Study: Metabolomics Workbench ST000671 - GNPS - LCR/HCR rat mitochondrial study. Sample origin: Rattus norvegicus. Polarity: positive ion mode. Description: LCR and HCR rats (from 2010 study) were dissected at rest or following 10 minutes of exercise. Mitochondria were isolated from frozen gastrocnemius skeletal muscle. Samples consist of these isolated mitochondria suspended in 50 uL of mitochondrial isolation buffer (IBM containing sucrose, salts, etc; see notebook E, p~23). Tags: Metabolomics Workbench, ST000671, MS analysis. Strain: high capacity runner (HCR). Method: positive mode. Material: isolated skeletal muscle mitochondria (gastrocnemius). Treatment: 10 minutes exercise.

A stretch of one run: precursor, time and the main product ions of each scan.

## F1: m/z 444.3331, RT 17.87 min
121.063; 21
203.125; 20
209.113; 38
233.194; 29
277.214; 39
315.177; 291
427.307; 630
444.333; 1000

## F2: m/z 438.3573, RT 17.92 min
100.114; 102
257.974; 171
438.359; 1000

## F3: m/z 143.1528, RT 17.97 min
59.065; 110
84.083; 41
101.108; 129
143.156; 1000

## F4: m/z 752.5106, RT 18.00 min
133.088; 9
277.211; 7
321.251; 14
630.791; 10
735.479; 129
752.517; 1000

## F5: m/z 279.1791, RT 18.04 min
54.987; 35
98.975; 1000
149.020; 74
158.995; 701
159.032; 963
201.047; 146
219.016; 45
219.055; 401
219.089; 358

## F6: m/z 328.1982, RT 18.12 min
73.030; 339
88.117; 558
216.025; 291
283.163; 556
283.180; 1000

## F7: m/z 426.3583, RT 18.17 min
83.084; 59
88.114; 349
100.111; 630
172.980; 42
305.943; 56
305.973; 113
365.974; 62
366.013; 93
426.356; 1000

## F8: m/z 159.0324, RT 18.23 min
54.987; 108
98.975; 1000
159.034; 122

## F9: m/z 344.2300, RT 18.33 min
98.985; 486
152.064; 62
174.991; 340
215.029; 42
228.097; 54
250.996; 407
251.050; 158
283.971; 60
327.007; 1000
327.080; 871
327.187; 39
327.207; 65
344.225; 93

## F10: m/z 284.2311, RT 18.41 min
88.107; 101
89.060; 85
98.976; 107
197.124; 38
239.147; 1000
267.136; 286
267.149; 352

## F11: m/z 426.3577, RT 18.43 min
88.077; 45
88.113; 384
100.113; 1000
156.979; 121
217.978; 284
250.992; 229
426.364; 522

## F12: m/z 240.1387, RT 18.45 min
73.029; 126
89.062; 26
127.085; 103
180.971; 94
180.986; 113
195.119; 412
223.119; 377
240.137; 1000

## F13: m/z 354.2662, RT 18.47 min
57.072; 34
225.109; 23
319.226; 54
319.233; 101
354.270; 1000

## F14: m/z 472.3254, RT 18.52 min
315.183; 1000
368.005; 127
411.928; 269
427.300; 411
427.320; 274
455.306; 71

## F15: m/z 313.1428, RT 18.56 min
91.054; 391
149.023; 1000
205.087; 709

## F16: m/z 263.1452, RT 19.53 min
82.999; 195
101.009; 232
104.993; 307
143.021; 235
143.054; 614
203.042; 49
203.074; 366
203.112; 1000

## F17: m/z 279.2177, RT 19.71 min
98.975; 1000
149.023; 113
158.996; 537
159.032; 807
201.046; 130
219.018; 55
219.054; 267
219.090; 274
